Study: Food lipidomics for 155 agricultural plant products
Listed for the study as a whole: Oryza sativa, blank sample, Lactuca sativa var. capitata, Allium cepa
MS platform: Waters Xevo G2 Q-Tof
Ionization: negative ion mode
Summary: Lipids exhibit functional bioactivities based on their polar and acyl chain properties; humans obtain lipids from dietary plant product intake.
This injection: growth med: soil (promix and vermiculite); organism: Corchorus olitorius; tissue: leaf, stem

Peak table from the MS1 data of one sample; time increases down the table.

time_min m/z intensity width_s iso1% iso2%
6.34 585.490 2.0e2 4 - -
6.35 1058.768 4.0e2 5 - -
6.35 985.758 3.9e2 5 - -
6.36 1057.749 6.8e2 5 - -
6.36 127.050 2.0e2 7 - -
6.37 636.487 7.4e2 4 - -
6.37 954.541 2.0e2 6 - -
6.38 733.471 6.1e2 4 - -
6.38 911.712 4.0e2 6 - -
6.38 716.638 2.9e2 6 - -
6.38 699.489 2.1e2 5 - -
6.39 829.647 5.9e2 6 - -
6.39 657.519 3.7e2 5 - -
6.39 144.884 3.3e2 3 - -
6.39 870.647 3.2e2 4 - -
6.40 1083.757 2.4e2 2 - -
6.42 219.842 4.5e2 4 - -
6.42 826.641 3.2e2 4 - -
6.42 743.651 2.7e2 3 - -
6.42 144.923 2.6e2 3 - -
6.42 637.494 2.4e2 6 - -
6.42 592.540 2.3e2 7 - -
6.42 134.893 1.9e2 7 - -
6.42 870.617 4.9e2 10 - -
6.42 159.976 3.8e2 2 - -
6.42 764.604 2.7e2 2 - -
6.42 756.665 6.6e2 2 - -
6.42 938.545 4.3e2 3 - -
6.42 757.681 2.8e2 5 - -
6.43 195.811 6.1e2 12 - -
6.43 734.480 2.6e2 3 - -
6.43 730.634 6.4e2 2 - -
6.43 842.599 5.2e2 4 - -
6.43 199.807 5.0e2 9 - -
6.43 691.440 4.4e2 4 - -
6.43 764.614 3.0e2 3 - -
6.43 1084.776 2.3e2 5 - -
6.43 871.556 2.1e2 2 - -
6.44 696.475 4.3e2 6 - -
6.44 144.880 3.7e2 4 - -
6.44 134.036 3.6e2 2 - -
6.45 852.641 6.7e2 2 46 -
6.45 694.449 2.3e2 3 - -
6.45 136.052 2.3e2 15 - -
6.45 1068.742 2.2e2 3 - -
6.45 757.665 3.5e2 3 - -
6.45 733.467 2.6e2 2 - -
6.45 699.510 2.5e2 3 - -
6.46 197.806 6.6e2 3 - -
6.46 938.560 5.2e2 2 - -
6.46 853.654 4.3e2 3 - -
6.46 1011.772 3.4e2 2 - -
6.46 692.445 3.0e2 3 - -
6.46 182.838 2.5e2 2 - -
6.46 255.823 2.1e2 2 - -
6.46 871.639 2.0e2 2 - -
6.47 828.640 7.0e2 2 - -
6.48 696.461 4.3e2 4 - -
6.48 673.473 2.8e2 3 - -
6.48 156.982 4.3e2 2 - -
6.48 756.444 3.0e2 4 - -
6.48 144.884 2.3e2 3 - -
6.48 873.686 6.2e2 6 - -
6.48 756.668 4.0e2 1 - -
6.48 802.553 3.5e2 3 - -
6.49 938.525 5.6e2 4 - -
6.49 551.541 3.6e2 2 - -
6.49 1441.918 2.0e2 2 - -
6.50 106.042 2.0e2 3 - -
6.50 144.880 3.7e2 3 - -
6.50 159.982 3.6e2 2 - -
6.50 766.634 3.5e2 3 - -
6.50 954.538 2.9e2 2 - -
6.50 601.514 2.4e2 3 - -
6.50 137.013 2.2e2 3 - -
6.51 695.462 6.2e2 4 - -
6.51 696.470 5.3e2 2 - -
6.51 842.601 4.7e2 2 - -
6.51 694.449 4.5e2 1 - -
6.51 299.206 2.4e2 2 - -
6.51 1032.781 2.3e2 4 - -
6.51 692.438 1.9e2 3 - -
6.51 631.525 6.1e2 3 - -
6.51 814.547 2.8e2 2 - -
6.51 890.672 2.4e2 3 - -
6.51 134.036 2.1e2 3 - -
6.52 672.477 5.5e2 3 - -
6.52 938.550 4.2e2 2 - -
6.52 870.623 3.1e2 2 - -
6.52 1350.932 2.4e2 2 - -
6.52 137.039 2.0e2 3 - -
6.52 885.675 4.9e2 3 - -
6.52 101.933 4.9e2 2 - -
6.52 1031.773 3.1e2 2 - -
6.52 136.053 2.1e2 4 - -
6.53 123.058 3.1e2 2 - -
6.53 107.025 2.9e2 2 - -
6.53 826.562 2.0e2 5 - -
6.53 827.623 4.1e2 2 - -
6.53 952.641 2.7e2 5 - -
6.53 843.588 2.3e2 3 - -
6.53 899.701 2.1e2 2 - -
6.53 915.680 1.9e2 4 - -
6.53 885.690 4.6e2 4 - -
6.53 874.689 3.5e2 6 - -
6.53 802.567 3.1e2 16 - -
6.53 543.523 2.3e2 2 - -
6.53 678.523 2.2e2 1 - -
6.54 939.664 3.2e2 3 - -
6.54 953.536 1.9e2 2 - -
6.54 764.619 7.3e2 8 57 -
6.54 219.847 5.5e2 2 - -
6.54 845.705 4.9e2 2 - -
6.54 670.467 3.3e2 7 - -
6.54 130.040 3.0e2 8 - -
6.55 1441.919 3.5e2 3 - -
6.56 940.548 2.8e2 3 - -
6.56 144.881 2.8e2 7 - -
6.57 673.474 3.9e2 6 - -
6.57 599.504 3.4e2 7 - -
6.57 1443.167 3.3e2 5 - -
6.57 886.688 3.0e2 5 - -
6.57 142.883 2.6e2 8 - -
6.57 754.428 2.3e2 8 - -
6.57 626.486 2.2e2 6 - -
6.58 672.466 4.9e2 10 - -
6.58 1259.972 4.0e2 7 - -
6.58 134.895 3.9e2 6 - -
6.58 705.437 3.3e2 4 - -
6.60 701.502 6.8e2 6 - -
6.60 750.340 6.0e2 6 72 -
6.60 731.379 4.7e2 7 - -
6.60 656.491 4.1e2 5 - -
6.60 715.572 1.9e2 6 - -
6.62 765.350 7.5e2 7 60 -
6.62 764.605 5.0e2 7 54 -
6.62 842.587 5.0e2 5 - -
6.62 1135.019 4.0e2 6 - -
6.62 144.925 4.0e2 6 - -
6.62 696.530 3.3e2 6 - -
6.64 757.661 5.7e2 3 - -
6.64 1444.931 5.3e2 6 - -
6.64 730.659 4.2e2 4 - -
6.66 485.277 4.4e2 6 - -
6.66 134.038 3.3e2 8 - -
6.67 299.208 6.3e2 4 - -
6.67 879.673 2.1e2 6 - -
6.68 199.804 3.3e2 4 - -
6.68 904.691 2.7e2 5 - -
6.68 1363.940 2.2e2 8 - -
6.71 617.560 2.2e2 5 - -
6.71 651.509 2.2e2 2 - -
6.72 219.843 3.6e2 5 - -
6.72 914.714 2.8e2 3 - -
6.72 1444.946 6.8e2 7 - -
6.73 616.538 4.5e2 2 - -
6.73 639.541 3.9e2 5 39 -
6.73 124.053 2.6e2 5 - -
6.73 849.600 6.2e2 2 - -
6.73 697.482 5.8e2 6 - -
6.73 694.459 3.5e2 5 - -
6.73 542.532 3.2e2 4 - -
6.73 136.052 2.2e2 2 - -
6.73 200.858 2.0e2 2 - -
6.73 757.460 2.4e2 1 62 -
6.74 881.686 4.9e2 4 - -
6.74 913.715 3.5e2 3 - -
6.74 257.817 1.9e2 3 - -
6.74 650.499 5.3e2 2 - -
6.74 673.487 3.5e2 2 - -
6.74 870.624 2.4e2 1 - -
6.75 693.451 7.5e2 21 - -
6.75 691.440 3.7e2 2 - -
6.75 696.476 3.0e2 1 - -
6.75 882.698 2.6e2 2 - -
6.76 764.618 2.4e2 2 - -
6.76 130.040 2.0e2 3 - -
6.76 1443.937 6.0e2 15 - -
6.76 110.024 2.6e2 2 - -
6.76 137.009 2.3e2 3 - -
6.76 150.066 2.0e2 4 - -
6.76 850.596 4.7e2 2 - -
6.76 101.935 3.7e2 2 - -
6.76 951.527 2.4e2 2 - -
6.76 1446.962 2.3e2 2 - -
6.77 952.519 3.8e2 2 - -
6.77 616.535 3.8e2 1 - -
6.77 823.689 2.1e2 3 - -
6.78 856.685 2.8e2 1 - -
6.78 101.931 2.7e2 2 - -
6.78 869.672 2.5e2 3 - -
6.78 672.480 3.4e2 1 - -
6.78 1419.928 2.9e2 1 - -
6.78 142.881 2.3e2 1 - -
6.78 533.495 2.6e2 8 - -
6.79 882.682 3.4e2 2 - -
6.79 756.440 2.1e2 3 - -
6.79 868.683 6.5e2 4 73 -
6.79 691.442 5.5e2 3 - -
6.79 299.201 4.6e2 4 - -
